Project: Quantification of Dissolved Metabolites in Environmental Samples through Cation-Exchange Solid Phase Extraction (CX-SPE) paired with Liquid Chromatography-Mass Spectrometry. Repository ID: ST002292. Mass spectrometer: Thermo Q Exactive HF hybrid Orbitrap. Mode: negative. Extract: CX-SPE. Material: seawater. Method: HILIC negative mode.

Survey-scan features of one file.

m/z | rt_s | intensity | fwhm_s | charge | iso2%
61.005 | 529 | 4.1e4 | 8 | - | -
157.011 | 529 | 4.1e4 | 40 | - | -
389.930 | 530 | 3.0e5 | 13 | - | -
77.968 | 530 | 2.6e5 | 432 | - | -
96.984 | 530 | 2.6e5 | 359 | - | -
105.018 | 530 | 2.3e5 | 9 | - | -
167.053 | 530 | 1.5e5 | 29 | - | -
61.027 | 530 | 6.9e4 | 15 | - | -
297.153 | 530 | 5.7e4 | 13 | - | -
349.013 | 531 | 5.4e4 | 16 | - | -
124.001 | 531 | 5.2e4 | 22 | - | -
312.952 | 532 | 5.8e4 | 12 | - | -
276.981 | 533 | 2.4e5 | 7 | - | -
172.062 | 533 | 1.1e5 | 6 | - | -
320.945 | 533 | 6.6e4 | 10 | - | -
135.067 | 533 | 6.5e4 | 10 | - | -
167.836 | 533 | 4.5e4 | 10 | - | -
138.983 | 534 | 2.7e5 | 9 | - | -
335.034 | 534 | 2.4e5 | 7 | - | -
122.035 | 534 | 1.5e5 | 6 | - | -
93.972 | 534 | 9.7e4 | 9 | - | -
542.975 | 534 | 9.6e4 | 10 | - | -
300.959 | 534 | 6.8e4 | 8 | - | -
175.942 | 534 | 5.8e4 | 5 | - | -
217.108 | 534 | 5.5e4 | 21 | - | -
123.019 | 534 | 5.2e4 | 12 | - | -
169.833 | 534 | 4.3e4 | 10 | - | -
78.966 | 535 | 2.3e5 | 235 | - | -
532.081 | 535 | 2.1e5 | 7 | - | -
61.116 | 535 | 1.9e5 | 14 | - | -
199.961 | 535 | 1.6e5 | 14 | - | -
81.952 | 535 | 1.1e5 | 10 | - | -
221.969 | 535 | 1.0e5 | 8 | - | -
138.407 | 535 | 7.3e4 | 7 | - | -
542.949 | 535 | 7.3e4 | 14 | - | -
510.051 | 535 | 6.8e4 | 12 | - | -
546.122 | 535 | 6.6e4 | 8 | - | -
137.566 | 535 | 6.5e4 | 10 | - | -
113.060 | 535 | 5.2e4 | 35 | - | -
327.031 | 536 | 1.5e5 | 12 | - | -
154.087 | 536 | 4.8e4 | 39 | - | -
141.000 | 537 | 1.5e5 | 59 | - | -
138.019 | 537 | 1.1e5 | 13 | - | -
61.027 | 537 | 7.3e4 | 15 | - | -
313.949 | 537 | 5.9e4 | 11 | - | -
94.963 | 537 | 5.3e4 | 56 | - | -
265.933 | 537 | 4.9e4 | 15 | - | -
243.088 | 538 | 6.1e4 | 103 | - | -
390.930 | 538 | 5.7e4 | 12 | - | -
136.051 | 539 | 2.6e5 | 7 | - | -
122.035 | 539 | 1.9e5 | 4 | - | -
229.072 | 539 | 4.4e4 | 14 | - | -
239.113 | 539 | 4.4e4 | 92 | - | -
61.017 | 540 | 1.1e5 | 7 | - | -
125.966 | 540 | 4.5e4 | 11 | - | -
271.040 | 541 | 5.6e4 | 7 | - | -
102.019 | 541 | 5.3e4 | 8 | - | -
119.034 | 541 | 4.6e4 | 15 | - | -
222.964 | 542 | 1.1e5 | 7 | - | -
230.105 | 542 | 4.5e4 | 16 | - | -
230.013 | 543 | 1.0e5 | 9 | - | -
162.030 | 544 | 4.6e4 | 7 | - | -
176.997 | 545 | 1.9e5 | 8 | - | -
127.076 | 545 | 7.8e4 | 18 | - | -
200.002 | 545 | 4.3e4 | 14 | - | -
136.051 | 546 | 2.8e5 | 7 | - | -
132.029 | 546 | 1.8e5 | 10 | - | -
122.967 | 546 | 1.6e5 | 9 | - | -
272.019 | 546 | 1.4e5 | 17 | - | -
128.009 | 546 | 4.5e4 | 12 | - | -
190.991 | 547 | 1.1e5 | 13 | - | -
131.009 | 547 | 7.4e4 | 10 | - | -
157.025 | 548 | 4.9e4 | 14 | - | -
139.006 | 549 | 3.2e5 | 102 | - | -
95.984 | 549 | 4.2e4 | 10 | - | -
228.089 | 550 | 7.0e4 | 8 | - | -
105.045 | 551 | 3.4e5 | 24 | - | -
66.009 | 551 | 2.6e5 | 10 | - | -
122.035 | 551 | 2.5e5 | 24 | - | -
90.009 | 551 | 2.0e5 | 8 | - | -
172.062 | 551 | 1.2e5 | 23 | - | -
160.051 | 551 | 1.2e5 | 6 | - | -
76.003 | 551 | 9.0e4 | 16 | - | -
104.024 | 551 | 8.9e4 | 8 | - | -
158.046 | 551 | 6.1e4 | 22 | - | -
193.073 | 551 | 6.0e4 | 18 | - | -
158.072 | 551 | 5.9e4 | 19 | - | -
178.062 | 551 | 5.1e4 | 16 | - | -
79.029 | 551 | 4.9e4 | 21 | - | -
177.041 | 551 | 4.8e4 | 8 | - | -
199.073 | 551 | 4.8e4 | 10 | - | -
211.074 | 551 | 4.4e4 | 8 | - | -
84.044 | 552 | 4.1e4 | 21 | - | -
76.987 | 553 | 9.0e4 | 14 | - | -
288.909 | 554 | 2.7e5 | 11 | - | -
145.025 | 554 | 2.6e5 | 9 | - | -
224.013 | 554 | 1.6e5 | 13 | - | -
92.927 | 554 | 1.3e5 | 9 | - | -
134.864 | 554 | 1.0e5 | 9 | - | -
268.902 | 554 | 8.0e4 | 10 | - | -
